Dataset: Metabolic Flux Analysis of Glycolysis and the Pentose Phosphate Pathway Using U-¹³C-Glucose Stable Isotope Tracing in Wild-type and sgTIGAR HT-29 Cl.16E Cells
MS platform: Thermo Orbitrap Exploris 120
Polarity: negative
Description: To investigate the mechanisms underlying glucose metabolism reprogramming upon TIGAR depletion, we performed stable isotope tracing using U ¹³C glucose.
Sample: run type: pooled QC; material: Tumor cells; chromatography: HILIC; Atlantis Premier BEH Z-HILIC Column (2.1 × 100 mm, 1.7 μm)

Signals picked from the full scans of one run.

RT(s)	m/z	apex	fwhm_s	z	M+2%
348	706.9887	1.0e6	2	1	-
348	804.9662	5.9e5	2	1	-
348	826.9475	3.1e5	1	-	-
348	74.0247	2.8e5	1	-	-
348	141.2626	2.3e5	1	-	-
348	323.0286	7.1e5	2	-	-
348	700.9813	3.1e5	2	-	-
348	203.0230	2.3e5	3	-	-
348	603.0037	2.2e5	2	-	-
348	174.9884	2.2e5	9	-	-
348	727.1010	1.9e5	1	-	-
349	241.0119	1.4e6	2	1	-
349	545.9811	6.7e5	1	-	-
349	664.9732	5.0e5	1	1	-
349	992.0764	3.1e5	1	-	-
349	141.2631	2.9e5	1	-	-
349	547.9233	2.3e5	1	-	-
349	93.0094	1.8e5	28	-	-
349	798.0656	1.0e6	2	1	-
349	196.0365	7.0e5	3	-	-
349	535.0375	5.0e5	2	1	-
349	192.0177	4.8e5	1	-	-
349	427.9643	3.8e5	1	-	-
349	566.1227	2.8e5	4	-	-
349	195.0331	1.2e6	2	-	-
349	120.9809	1.2e6	1	-	-
349	150.9707	8.4e5	2	-	-
349	448.0040	6.4e5	2	-	-
349	508.0125	6.0e5	2	1	17
349	329.9874	5.8e5	4	-	-
349	659.0399	5.1e5	2	-	-
349	637.0578	7.0e5	2	1	-
349	377.0336	5.1e5	3	-	-
349	850.0359	2.7e5	3	-	-
349	870.0760	2.7e5	1	-	-
349	848.0941	2.5e5	2	-	-
349	117.0102	1.9e5	3	-	-
350	730.0770	7.7e5	2	1	-
350	88.0404	6.0e5	1	-	-
350	197.0398	4.9e5	2	-	-
350	173.0091	2.7e5	4	-	-
350	120.9809	1.8e6	1	-	-
350	843.1357	1.5e6	2	1	-
350	519.0412	1.2e6	2	1	-
350	112.0121	7.4e5	1	-	-
350	755.0745	4.9e5	3	1	-
350	941.1126	4.3e5	2	1	-
350	200.9472	3.4e5	2	-	-
350	387.9717	2.5e5	2	-	-
350	403.0537	2.3e5	2	-	-
350	825.1258	1.9e5	1	-	-
350	158.9254	1.4e6	2	-	-
350	865.1180	1.1e6	2	1	7
350	501.0307	9.7e5	2	1	-
350	443.0462	9.0e5	2	1	-
350	113.0155	8.1e5	2	-	-
350	308.0054	7.5e5	3	-	-
350	89.0244	6.6e5	8	-	-
350	115.0222	6.5e5	2	-	-
350	523.0124	3.0e5	2	-	-
350	271.9842	2.6e5	2	-	-
350	614.0893	2.3e5	2	-	-
350	322.0445	2.0e5	3	-	-
350	274.0085	1.9e5	2	-	-
350	102.9703	1.8e5	2	-	-
351	232.0105	1.4e6	3	-	-
351	654.0822	1.2e6	2	1	-
351	195.9921	7.3e5	4	-	-
351	194.0297	7.1e5	2	-	-
351	311.9768	7.1e5	2	-	-
351	963.0945	4.9e5	2	-	-
351	470.0582	3.9e5	2	-	-
351	774.0418	2.8e5	3	1	-
351	887.0997	2.4e5	2	-	-
351	74.0247	2.0e5	1	-	-
351	752.0596	7.5e5	3	-	-
351	116.0255	4.3e5	2	-	-
351	87.0087	3.4e5	7	-	-
351	409.9537	2.9e5	3	-	-
351	676.0643	2.6e5	2	-	-
351	338.9887	2.5e5	2	-	-
351	985.0767	2.4e5	2	-	-
351	541.0232	6.2e5	3	-	-
351	358.9477	4.8e5	2	1	-
351	356.9993	2.4e5	2	-	-
351	300.8662	2.2e5	3	-	-
351	405.9823	2.2e5	3	-	-
351	112.0517	1.1e6	2	-	-
351	424.0491	5.7e5	3	1	-
351	351.9693	5.1e5	2	-	-
351	130.0874	4.1e5	58	-	-
351	497.1018	3.6e5	2	1	-
351	639.0003	3.6e5	2	-	-
351	563.0051	3.2e5	2	-	-
351	660.9827	3.1e5	1	-	-
351	872.0180	2.5e5	3	-	-
351	96.9601	2.5e5	2	-	-
351	134.8947	2.2e5	2	-	-
352	175.0159	2.9e5	5	-	-
352	427.9643	2.8e5	2	-	-
352	758.9588	2.0e5	1	-	-
352	196.0365	1.6e6	3	-	-
352	113.0155	9.8e5	4	-	-
352	112.0122	9.0e5	2	-	-
352	197.0398	7.0e5	3	-	-
352	114.0188	6.7e5	5	-	-
352	115.0222	6.7e5	2	-	-
352	270.0289	6.6e5	2	1	-
352	136.0243	5.5e5	5	-	-
352	547.9232	3.0e5	1	-	-
352	471.9283	2.3e5	1	-	-
352	449.9462	1.8e5	2	-	-
352	240.0184	1.8e5	2	-	-
352	318.8768	4.7e5	4	-	-
352	216.9284	4.1e5	5	-	-
352	569.9051	1.9e5	2	-	-
352	233.0779	2.2e5	2	-	-
352	545.9810	2.2e5	3	-	-
353	219.0623	6.4e5	2	1	-
353	467.0912	1.7e6	2	1	9
353	168.9893	6.9e5	4	-	-
353	112.0122	6.8e5	3	-	-
353	336.8874	3.8e5	6	-	-
353	112.0517	1.0e6	1	1	-
353	456.8462	3.2e5	4	-	-
353	256.0133	3.2e5	2	-	-
353	489.0732	2.0e5	2	1	-
354	194.0297	5.0e5	1	-	-
354	134.8947	4.2e5	4	-	-
354	203.0673	3.8e5	2	-	-
354	149.0092	2.7e5	2	-	-
354	576.8051	2.2e5	4	-	-
354	112.0517	9.4e5	2	-	-
354	165.0193	3.9e5	2	1	-
354	121.0295	3.2e5	4	-	-
354	238.9104	2.5e5	7	-	-
355	136.0243	5.7e5	3	-	-
355	116.9286	4.8e5	4	-	-
355	154.9656	2.3e5	5	-	-
355	378.9813	3.1e5	3	-	-
355	260.8923	2.8e5	7	-	-
355	342.8954	2.3e5	7	-	-
356	71.0139	1.4e6	8	-	-
356	605.1936	1.9e5	3	-	-
356	200.9546	1.9e5	7	-	-
356	289.0331	8.4e5	2	1	-
356	365.5200	2.3e5	3	-	-
357	112.0517	8.4e5	2	-	-
357	134.8946	4.6e5	4	-	-
357	364.9607	2.6e5	6	-	-
358	282.9577	4.8e5	7	1	-
358	194.9058	9.8e5	3	-	-
358	362.0507	4.4e5	2	-	-
358	134.8947	4.4e5	2	-	-
358	319.0436	3.1e5	3	1	-
358	195.0331	2.1e5	1	-	-
358	116.9286	5.8e5	5	-	-
358	146.9660	5.7e5	3	-	-
358	134.0472	5.2e5	11	-	-
359	136.0243	1.0e6	2	-	-
359	137.0277	4.6e5	2	-	-
359	178.9727	3.0e5	11	-	-
359	196.0364	1.2e6	2	-	-
359	241.0595	2.9e5	2	-	-
359	387.1174	2.3e5	3	-	-
359	583.0607	2.3e5	3	-	-
360	195.0331	1.4e6	2	-	-
360	194.0297	5.9e5	2	-	-
360	120.0125	2.7e5	5	-	-
360	71.0139	1.5e6	2	-	-
360	171.0411	8.3e5	2	-	-
360	128.0353	5.3e5	2	-	-
360	239.0166	5.0e5	5	1	14
360	73.0407	3.1e5	1	-	-
360	766.1271	2.0e5	7	-	-
360	744.1447	1.9e5	5	1	-
360	136.0243	1.4e6	1	-	-
360	113.0155	7.4e5	2	-	-
360	829.2339	4.3e5	4	-	-
360	851.2160	2.7e5	5	1	-
360	668.1504	2.2e5	6	1	-
360	440.1324	2.0e5	3	1	-
361	196.0365	1.5e6	4	-	-
361	185.0567	1.1e6	1	1	-
361	88.0404	8.7e5	6	1	-
361	112.0121	8.4e5	3	-	-
361	122.9853	6.6e5	2	-	-
361	132.0303	4.1e5	2	1	-
361	153.0306	2.5e5	2	-	-
361	201.0709	2.2e5	5	1	-
361	608.0432	2.1e5	3	-	-
361	527.1123	2.1e5	2	-	-
361	219.5625	1.9e5	2	-	-
361	351.1041	1.9e5	2	-	-
361	246.0205	1.8e5	6	-	-
361	195.0331	1.7e6	6	-	-
361	201.0255	1.7e6	19	-	-
361	135.0210	1.6e6	8	-	-
361	89.0244	8.3e5	15	1	6
361	118.0138	5.4e5	8	-	-
